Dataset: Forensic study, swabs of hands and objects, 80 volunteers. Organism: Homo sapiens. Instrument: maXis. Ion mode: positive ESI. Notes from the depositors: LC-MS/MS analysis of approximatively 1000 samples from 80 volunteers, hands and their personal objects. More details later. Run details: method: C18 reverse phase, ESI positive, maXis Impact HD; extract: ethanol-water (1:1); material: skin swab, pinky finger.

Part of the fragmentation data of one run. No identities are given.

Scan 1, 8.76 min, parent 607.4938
{83.078, 88}
{90.074, 62}
{99.080, 70}
{109.092, 62}
{132.984, 85}
{151.011, 59}
{181.089, 68}
{182.124, 75}
{198.175, 49}
{202.101, 65}
{231.183, 46}
{247.048, 100}
{249.071, 51}
{257.224, 40}
{277.235, 78}
{283.265, 50}
{285.236, 64}
{298.205, 79}
{325.213, 54}
{335.121, 41}
{349.244, 53}
{353.182, 49}
{375.987, 51}
{382.763, 50}
{415.363, 41}
{439.435, 61}
{476.932, 55}
{492.327, 59}
{505.349, 47}
{524.693, 85}
{604.405, 51}
{604.527, 66}
{605.358, 44}
{605.433, 60}
{605.490, 96}
{605.535, 79}

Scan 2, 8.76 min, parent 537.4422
{83.086, 18}
{115.109, 24}
{153.159, 24}
{184.876, 17}
{197.110, 23}
{214.919, 19}
{311.265, 46}
{325.815, 24}
{336.822, 22}
{336.986, 24}
{342.762, 20}
{358.149, 18}
{363.780, 18}
{373.974, 21}
{381.795, 27}
{398.807, 25}
{398.867, 20}
{405.000, 24}
{409.783, 22}
{413.417, 18}
{426.797, 18}
{432.417, 20}
{447.103, 19}
{471.793, 20}
{489.815, 42}
{491.503, 18}
{505.309, 18}
{507.281, 20}
{507.816, 39}
{522.521, 40}
{534.377, 25}
{535.332, 22}
{535.374, 20}
{535.427, 22}
{537.442, 90}
{537.447, 100}

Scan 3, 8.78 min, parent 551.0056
{107.071, 58}
{119.958, 64}
{153.169, 72}
{163.976, 50}
{166.950, 57}
{173.150, 47}
{241.274, 51}
{255.239, 56}
{267.248, 47}
{271.241, 45}
{278.276, 50}
{298.332, 49}
{319.911, 49}
{322.940, 50}
{344.922, 44}
{388.282, 47}
{405.889, 54}
{465.261, 57}
{480.956, 46}
{488.682, 45}
{510.309, 61}
{511.296, 45}
{513.434, 50}
{527.980, 80}
{528.479, 64}
{529.000, 53}
{530.052, 50}
{530.414, 49}
{534.795, 45}
{536.996, 100}
{537.474, 49}
{537.975, 64}
{538.506, 81}
{539.508, 51}
{539.582, 49}
{539.979, 46}

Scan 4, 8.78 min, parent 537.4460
{109.096, 13}
{127.021, 17}
{142.943, 16}
{147.118, 20}
{173.150, 17}
{184.894, 17}
{201.110, 14}
{208.877, 16}
{226.944, 16}
{252.897, 16}
{271.234, 17}
{273.781, 13}
{281.235, 13}
{286.247, 17}
{290.782, 17}
{299.243, 15}
{308.810, 15}
{311.305, 17}
{312.309, 13}
{318.785, 16}
{336.797, 13}
{338.806, 14}
{382.802, 16}
{409.779, 13}
{415.789, 17}
{424.787, 15}
{467.124, 19}
{483.951, 24}
{489.789, 29}
{495.366, 28}
{521.433, 15}
{521.592, 16}
{535.282, 16}
{535.420, 14}
{535.525, 17}
{537.445, 100}

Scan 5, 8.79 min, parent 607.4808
{169.009, 16}
{188.996, 15}
{201.165, 17}
{203.185, 22}
{233.185, 15}
{237.227, 20}
{241.141, 15}
{249.941, 14}
{269.923, 16}
{283.269, 16}
{284.991, 15}
{297.238, 18}
{305.232, 22}
{312.962, 19}
{330.229, 17}
{335.302, 20}
{383.199, 18}
{400.313, 17}
{437.159, 16}
{471.068, 16}
{472.838, 20}
{474.435, 16}
{538.447, 17}
{565.334, 22}
{569.426, 19}
{573.503, 16}
{589.562, 21}
{591.383, 25}
{604.331, 17}
{604.555, 21}
{605.275, 16}
{605.368, 37}
{605.421, 18}
{605.489, 15}
{605.666, 17}
{607.490, 100}

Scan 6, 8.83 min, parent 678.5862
{85.093, 23}
{113.081, 23}
{153.105, 29}
{171.132, 26}
{173.117, 23}
{173.148, 21}
{175.124, 21}
{175.146, 34}
{186.116, 26}
{227.202, 30}
{227.211, 24}
{255.231, 93}
{256.236, 38}
{269.245, 21}
{283.266, 44}
{283.303, 33}
{312.833, 21}
{322.138, 21}
{350.204, 23}
{370.787, 21}
{385.710, 21}
{428.261, 21}
{430.094, 21}
{452.335, 21}
{469.328, 22}
{483.734, 32}
{483.787, 21}
{493.396, 21}
{495.916, 21}
{566.731, 23}
{613.974, 23}
{657.723, 24}
{675.734, 24}
{676.473, 21}
{676.794, 22}
{678.590, 100}

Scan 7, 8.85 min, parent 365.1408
{80.946, 68}
{90.979, 100}
{145.017, 74}
{183.169, 69}
{185.888, 32}
{192.966, 86}
{199.145, 50}
{209.211, 27}
{218.061, 48}
{226.959, 63}
{243.119, 19}
{251.859, 58}
{266.207, 50}
{301.356, 19}
{303.156, 74}
{307.101, 60}
{319.912, 66}
{321.272, 68}
{339.704, 32}
{363.197, 73}

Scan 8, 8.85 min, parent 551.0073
{95.010, 54}
{115.962, 41}
{142.930, 42}
{146.931, 40}
{165.086, 47}
{167.089, 47}
{209.188, 61}
{216.929, 55}
{229.919, 48}
{237.097, 43}
{244.798, 50}
{245.941, 44}
{277.144, 56}
{283.266, 50}
{294.217, 50}
{306.836, 55}
{338.123, 46}
{411.948, 51}
{429.282, 44}
{440.379, 44}
{447.205, 48}
{448.194, 43}
{480.731, 48}
{526.467, 47}
{527.967, 56}
{528.005, 47}
{528.472, 42}
{529.002, 79}
{529.468, 41}
{536.991, 56}
{537.995, 44}
{539.501, 75}
{540.522, 46}
{541.002, 44}
{541.479, 65}
{549.441, 100}

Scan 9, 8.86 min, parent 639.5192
{117.097, 17}
{123.116, 18}
{135.123, 13}
{167.074, 16}
{177.113, 15}
{203.032, 18}
{217.093, 18}
{225.133, 16}
{229.211, 16}
{256.244, 17}
{257.165, 18}
{283.266, 14}
{284.264, 13}
{285.261, 18}
{296.859, 18}
{311.253, 17}
{312.299, 17}
{324.243, 14}
{328.942, 15}
{367.206, 14}
{369.208, 13}
{372.210, 14}
{387.320, 17}
{395.311, 13}
{405.962, 13}
{421.786, 15}
{457.334, 16}
{495.417, 14}
{532.354, 16}
{559.369, 13}
{581.234, 20}
{596.069, 17}
{624.585, 15}
{637.518, 25}
{637.550, 36}
{639.515, 100}

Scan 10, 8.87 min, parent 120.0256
{108.512, 100}
{109.829, 23}
{114.977, 52}
{116.974, 39}
{117.506, 64}
{118.521, 45}

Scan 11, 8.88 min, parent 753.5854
{115.075, 7}
{158.963, 8}
{167.071, 10}
{176.093, 7}
{184.096, 7}
{186.129, 11}
{199.125, 10}
{203.043, 7}
{226.950, 8}
{233.857, 7}
{242.963, 8}
{247.083, 7}
{259.807, 7}
{281.182, 8}
{281.242, 8}
{337.105, 14}
{338.114, 9}
{352.253, 8}
{366.142, 8}
{385.233, 8}
{414.777, 8}
{447.907, 8}
{485.362, 9}
{513.759, 7}
{552.151, 7}
{561.415, 12}
{563.607, 8}
{597.525, 9}
{712.326, 7}
{750.618, 7}
{750.722, 7}
{751.420, 8}
{751.582, 8}
{751.624, 15}
{751.785, 9}
{753.584, 100}

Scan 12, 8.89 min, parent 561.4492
{80.947, 12}
{95.081, 13}
{101.091, 17}
{124.084, 13}
{125.131, 16}
{126.096, 13}
{177.110, 12}
{211.248, 16}
{231.192, 11}
{240.830, 14}
{255.083, 14}
{255.239, 15}
{262.254, 15}
{270.250, 18}
{271.211, 14}
{278.249, 11}
{285.241, 11}
{290.938, 13}
{297.121, 22}
{298.294, 11}
{299.308, 12}
{309.241, 13}
{311.298, 18}
{314.794, 12}
{393.293, 15}
{477.075, 14}
{521.369, 17}
{522.409, 13}
{527.387, 14}
{533.320, 11}
{556.010, 15}
{558.469, 14}
{559.363, 21}
{559.484, 16}
{559.524, 13}
{561.448, 100}

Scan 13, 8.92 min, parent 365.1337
{149.022, 10}
{151.092, 18}
{158.965, 12}
{159.130, 8}
{159.883, 22}
{167.045, 15}
{168.044, 22}
{173.020, 13}
{182.126, 12}
{184.881, 14}
{186.132, 14}
{189.015, 22}
{207.211, 22}
{226.956, 17}
{259.218, 10}
{267.102, 25}
{280.093, 13}
{284.109, 6}
{284.294, 10}
{296.851, 13}
{297.869, 5}
{306.303, 11}
{317.200, 10}
{347.156, 10}
{347.322, 6}
{352.185, 15}
{355.243, 14}
{363.197, 11}
{365.135, 100}

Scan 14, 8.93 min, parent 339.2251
{95.089, 56}
{109.094, 22}
{109.109, 25}
{111.113, 19}
{116.974, 18}
{123.111, 25}
{135.123, 21}
{135.895, 34}
{145.019, 26}
{149.146, 20}
{153.006, 26}
{153.858, 21}
{153.876, 18}
{167.004, 20}
{169.055, 22}
{191.173, 53}
{191.230, 26}
{198.069, 20}
{203.054, 18}
{209.078, 25}
{211.204, 29}
{219.183, 23}
{240.281, 19}
{285.280, 18}
{293.228, 23}
{300.155, 19}
{301.020, 18}
{321.322, 26}
{322.209, 17}
{335.995, 17}
{337.099, 100}
{337.187, 18}

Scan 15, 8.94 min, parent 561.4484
{90.104, 12}
{165.022, 16}
{211.040, 20}
{213.032, 17}
{213.186, 12}
{219.207, 19}
{226.947, 13}
{262.026, 12}
{267.230, 20}
{311.253, 13}
{326.918, 17}
{337.111, 16}
{341.189, 20}
{363.174, 15}
{366.931, 15}
{415.258, 14}
{432.843, 13}
{441.300, 16}
{446.729, 13}
{471.167, 19}
{479.136, 16}
{492.786, 16}
{515.377, 12}
{523.396, 14}
{526.320, 16}
{528.493, 13}
{558.437, 15}
{558.512, 14}
{559.371, 22}
{559.409, 20}
{559.442, 12}
{559.505, 21}
{559.579, 12}
{559.894, 16}
{561.449, 100}

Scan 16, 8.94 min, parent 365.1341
{117.101, 31}
{136.118, 27}
{138.085, 13}
{172.996, 33}
{174.994, 23}
{176.101, 15}
{183.005, 20}
{184.890, 31}
{184.984, 35}
{185.896, 22}
{203.106, 20}
{214.212, 19}
{226.948, 21}
{251.011, 25}
{284.290, 23}
{285.310, 22}
{297.252, 22}
{303.897, 20}
{305.962, 23}
{308.827, 22}
{320.345, 3}
{322.959, 20}
{325.224, 29}
{339.183, 24}
{347.189, 22}
{363.182, 8}
{365.133, 100}

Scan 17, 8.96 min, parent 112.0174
{88.006, 85}
{89.001, 40}
{90.059, 43}
{97.007, 46}
{97.029, 58}
{98.964, 25}
{99.049, 40}
{100.013, 56}
{101.014, 63}
{101.123, 44}
{106.016, 49}
{107.016, 100}
{109.017, 83}
{109.086, 21}
{110.015, 46}
{110.116, 30}
{112.018, 43}

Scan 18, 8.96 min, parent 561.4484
{107.966, 21}
{153.132, 14}
{161.130, 14}
{175.016, 22}
{184.889, 16}
{191.013, 18}
{226.953, 26}
{231.092, 13}
{237.041, 23}
{271.231, 16}
{275.930, 16}
{288.942, 15}
{290.969, 16}
{296.269, 17}
{320.228, 14}
{329.241, 14}
{343.134, 22}
{347.175, 23}
{367.335, 15}
{375.013, 16}
{388.267, 22}
{414.692, 21}
{456.925, 13}
{496.749, 21}
{497.272, 15}
{503.452, 14}
{504.461, 17}
{514.760, 14}
{515.676, 15}
{535.941, 22}
{546.062, 17}
{558.616, 14}
{559.377, 46}
{559.527, 15}
{559.937, 16}
{561.450, 100}

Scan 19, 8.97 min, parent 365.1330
{90.978, 23}
{137.127, 28}
{149.022, 21}
{149.129, 25}
{196.912, 13}
{206.977, 35}
{209.073, 25}
{238.071, 17}
{247.030, 23}
{257.043, 30}
{270.881, 22}
{274.143, 22}
{288.000, 25}
{289.090, 23}
{296.858, 26}
{297.225, 19}
{301.207, 23}
{308.132, 29}
{319.183, 22}
{331.170, 21}
{363.152, 13}
{363.250, 28}
{363.402, 15}
{365.136, 100}

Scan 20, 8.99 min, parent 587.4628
{107.085, 30}
{110.070, 29}
{139.115, 35}
{143.108, 33}
{162.906, 30}
{168.038, 28}
{173.077, 31}
{175.142, 25}
{181.960, 34}
{184.881, 25}
{188.150, 24}
{200.955, 26}
{221.224, 21}
{244.978, 28}
{260.163, 26}
{268.104, 29}
{271.116, 31}
{281.231, 60}
{291.220, 25}
{295.079, 23}
{311.256, 33}
{313.272, 23}
{349.003, 31}
{359.022, 24}
{381.822, 21}
{424.197, 37}
{438.232, 21}
{443.311, 28}
{471.422, 23}
{491.727, 24}
{497.124, 27}
{569.321, 27}
{584.495, 28}
{585.428, 31}
{585.489, 24}
{587.466, 100}

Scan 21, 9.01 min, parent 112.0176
{88.005, 38}
{89.006, 39}
{97.007, 45}
{98.009, 39}
{98.011, 47}
{100.009, 100}
{100.961, 48}
{105.898, 44}
{106.015, 46}
{108.897, 20}
{109.018, 88}
{110.016, 62}

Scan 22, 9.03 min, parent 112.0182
{97.014, 87}
{100.012, 94}
{101.008, 100}
{106.017, 73}

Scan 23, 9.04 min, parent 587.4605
{111.111, 23}
{137.099, 25}
{199.148, 20}
{226.944, 17}
{237.228, 26}
{239.130, 20}
{250.866, 17}
{255.225, 25}
{257.219, 20}
{262.922, 16}
{263.157, 20}
{279.066, 21}
{295.182, 19}
{297.232, 16}
{311.323, 19}
{330.313, 14}
{343.960, 14}
{388.871, 13}
{393.305, 15}
{405.834, 18}
{419.833, 27}
{473.276, 21}
{483.126, 15}
{499.118, 14}
{517.149, 23}
{518.488, 16}
{525.067, 21}
{542.853, 14}
{573.476, 19}
{584.712, 21}
{585.208, 18}
{585.386, 16}
{585.419, 35}
{585.900, 20}
{587.464, 100}

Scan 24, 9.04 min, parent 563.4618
{123.094, 18}
{158.970, 22}
{168.072, 22}
{200.950, 20}
{202.028, 19}
{216.005, 19}
{226.962, 23}
{246.059, 21}
{273.176, 21}
{293.126, 16}
{298.237, 17}
{300.910, 17}
{307.100, 17}
{351.339, 26}
{356.384, 18}
{362.936, 24}
{363.171, 16}
{364.179, 20}
{419.237, 16}
{435.735, 18}
{475.762, 22}
{476.278, 16}
{483.323, 20}
{483.922, 23}
{490.521, 22}
{492.681, 16}
{520.458, 17}
{545.259, 16}
{547.466, 16}
{556.030, 18}
{558.996, 26}
{560.360, 21}
{560.400, 33}
{561.384, 23}
{561.848, 16}
{563.460, 100}

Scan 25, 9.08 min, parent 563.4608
{158.967, 12}
{194.033, 11}
{205.105, 10}
{252.882, 12}
{254.281, 10}
{256.158, 9}
{282.283, 12}
{296.844, 13}
{299.246, 12}
{307.250, 10}
{311.228, 10}
{313.223, 12}
{333.286, 13}
{336.305, 13}
{337.319, 10}
{339.292, 14}
{359.230, 10}
{360.897, 9}
{361.222, 13}
{386.217, 10}
{396.049, 10}
{427.183, 10}
{494.381, 11}
{521.456, 9}
{541.288, 11}
{547.494, 10}
{555.865, 9}
{560.411, 12}
{560.463, 10}
{560.543, 11}
{560.862, 9}
{561.207, 10}
{561.398, 14}
{561.492, 21}
{561.668, 12}
{563.462, 100}

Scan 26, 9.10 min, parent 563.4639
{97.104, 7}
{127.073, 5}
{167.109, 8}
{171.137, 5}
{174.939, 5}
{191.191, 4}
{206.877, 7}
{226.964, 5}
{232.879, 7}
{246.234, 5}
{272.191, 5}
{277.212, 6}
{277.262, 4}
{281.292, 5}
{295.315, 5}
{310.310, 5}
{311.256, 8}
{312.267, 5}
{339.274, 6}
{351.831, 6}
{362.918, 9}
{376.886, 6}
{379.256, 4}
{392.714, 4}
{466.807, 5}
{478.910, 4}
{519.452, 5}
{541.302, 5}
{544.493, 5}
{560.437, 8}
{560.482, 4}
{561.397, 5}
{561.405, 8}
{561.492, 10}
{561.903, 4}
{563.459, 100}

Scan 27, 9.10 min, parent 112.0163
{88.002, 67}
{97.022, 64}
{98.011, 74}
{99.017, 48}
{100.013, 79}
{109.018, 61}
{110.013, 100}

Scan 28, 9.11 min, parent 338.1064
{110.033, 63}
{137.052, 67}
{138.059, 44}
{167.181, 43}
{175.134, 44}
{189.062, 54}
{197.046, 44}
{200.964, 48}
{208.894, 66}
{212.200, 51}
{214.887, 54}
{235.181, 46}
{249.215, 49}
{319.279, 67}
{326.713, 28}
{326.915, 38}
{333.304, 34}
{333.743, 35}
{335.339, 20}
{336.176, 56}
{338.108, 100}

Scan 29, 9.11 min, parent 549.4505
{95.009, 28}
{101.073, 23}
{132.978, 23}
{133.079, 27}
{137.131, 22}
{190.903, 27}
{205.196, 25}
{251.203, 41}
{256.954, 28}
{267.109, 26}
{274.887, 28}
{286.234, 26}
{292.126, 27}
{294.946, 28}
{299.243, 24}
{313.262, 22}
{313.301, 32}
{317.148, 27}
{317.938, 23}
{329.970, 25}
{341.949, 23}
{433.961, 25}
{478.814, 22}
{497.715, 29}
{511.261, 27}
{527.993, 44}
{528.982, 27}
{529.485, 43}
{531.408, 29}
{537.001, 48}
{537.486, 56}
{538.028, 27}
{546.364, 28}
{547.354, 37}
{547.407, 24}
{549.447, 100}

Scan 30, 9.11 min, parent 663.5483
{81.037, 18}
{114.098, 17}
{117.099, 18}
{121.099, 22}
{154.978, 20}
{185.011, 16}
{200.969, 18}
{205.219, 24}
{226.950, 15}
{235.202, 21}
{267.242, 17}
{282.238, 20}
{283.085, 18}
{295.250, 15}
{296.286, 17}
{297.249, 17}
{309.281, 17}
{320.858, 15}
{336.812, 17}
{337.717, 24}
{368.768, 18}
{389.266, 19}
{404.281, 24}
{438.965, 19}
{440.203, 22}
{445.277, 15}
{446.355, 16}
{477.389, 15}
{487.874, 19}
{509.411, 16}
{620.492, 18}
{641.010, 16}
{660.591, 34}
{661.147, 18}
{661.422, 20}
{663.555, 100}

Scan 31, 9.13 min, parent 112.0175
{97.014, 100}
{109.024, 97}
{110.010, 58}

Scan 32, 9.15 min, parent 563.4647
{98.918, 9}
{111.126, 17}
{131.066, 11}
{158.965, 10}
{160.926, 9}
{191.010, 14}
{193.126, 14}
{199.125, 12}
{205.082, 10}
{226.953, 10}
{228.876, 9}
{245.096, 16}
{248.861, 13}
{249.225, 11}
{251.127, 11}
{266.190, 14}
{270.979, 12}
{295.312, 11}
{309.326, 10}
{311.217, 9}
{311.263, 15}
{327.037, 14}
{327.317, 11}
{337.111, 12}
{338.100, 13}
{350.896, 12}
{365.132, 12}
{371.894, 11}
{403.853, 12}
{519.442, 14}
{547.484, 12}
{560.507, 29}
{561.432, 10}
{561.480, 14}
{561.510, 13}
{563.463, 100}

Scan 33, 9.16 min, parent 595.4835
{156.108, 6}
{167.068, 6}
{168.033, 6}
{183.212, 7}
{184.889, 14}
{199.016, 6}
{235.165, 6}
{252.964, 6}
{256.963, 6}
{258.022, 9}
{286.174, 6}
{309.260, 6}
{313.273, 7}
{319.940, 6}
{322.869, 6}
{366.911, 7}
{368.787, 7}
{376.952, 8}
{388.408, 6}
{395.345, 6}
{405.337, 6}
{410.270, 7}
{418.700, 6}
{425.168, 6}
{451.156, 6}
{479.754, 6}
{575.094, 7}
{578.561, 6}
{581.673, 6}
{587.464, 6}
{592.485, 9}
{592.708, 7}
{593.309, 6}
{593.501, 6}
{593.560, 6}
{595.490, 100}

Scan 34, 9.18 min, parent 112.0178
{79.001, 31}
{88.005, 37}
{90.001, 47}
{91.011, 51}
{97.008, 100}
{97.981, 8}
{98.006, 45}
{100.013, 41}
{100.035, 46}
{101.003, 38}
{102.958, 34}
{103.128, 22}
{103.880, 51}
{106.012, 53}
{109.011, 89}
{110.013, 53}

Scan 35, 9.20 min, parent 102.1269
{89.897, 34}
{102.128, 100}

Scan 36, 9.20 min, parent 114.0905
{85.476, 21}
{86.588, 27}
{96.082, 25}
{101.505, 27}
{114.090, 100}

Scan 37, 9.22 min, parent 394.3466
{135.012, 13}
{149.030, 9}
{158.973, 9}
{158.998, 11}
{177.139, 11}
{189.004, 13}
{190.889, 4}
{193.043, 15}
{194.926, 12}
{197.219, 7}
{219.210, 9}
{226.953, 12}
{237.222, 9}
{259.058, 13}
{261.113, 11}
{267.106, 16}
{283.216, 10}
{322.234, 18}
{323.267, 12}
{324.253, 9}
{327.224, 11}
{331.188, 9}
{332.713, 12}
{336.265, 3}
{337.111, 8}
{349.222, 11}
{361.237, 10}
{371.867, 10}
{378.347, 11}
{385.171, 11}
{389.353, 8}
{392.202, 6}
{392.828, 6}
{394.346, 100}

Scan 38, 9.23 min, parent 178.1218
{91.052, 26}
{119.045, 38}
{133.979, 22}
{136.065, 48}
{138.106, 24}
{150.099, 28}
{161.966, 46}
{178.124, 100}

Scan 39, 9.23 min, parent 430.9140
{99.118, 14}
{158.983, 22}
{191.024, 44}
{213.793, 43}
{226.954, 100}
{227.948, 13}
{267.151, 34}
{294.940, 36}
{307.163, 53}
{313.970, 35}
{324.787, 25}
{325.203, 26}
{350.877, 36}
{373.179, 52}
{373.759, 23}
{385.877, 31}
{391.100, 25}
{429.310, 47}

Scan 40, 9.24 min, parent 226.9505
{90.977, 100}
{116.972, 25}
{117.975, 27}
{143.956, 35}
{153.144, 28}
{158.965, 18}
{158.993, 25}
{161.970, 20}
{163.969, 20}
{168.041, 27}
{173.106, 17}
{181.968, 18}
{184.987, 47}
{185.991, 25}
{187.975, 15}
{202.107, 9}
{209.122, 21}
{217.802, 22}
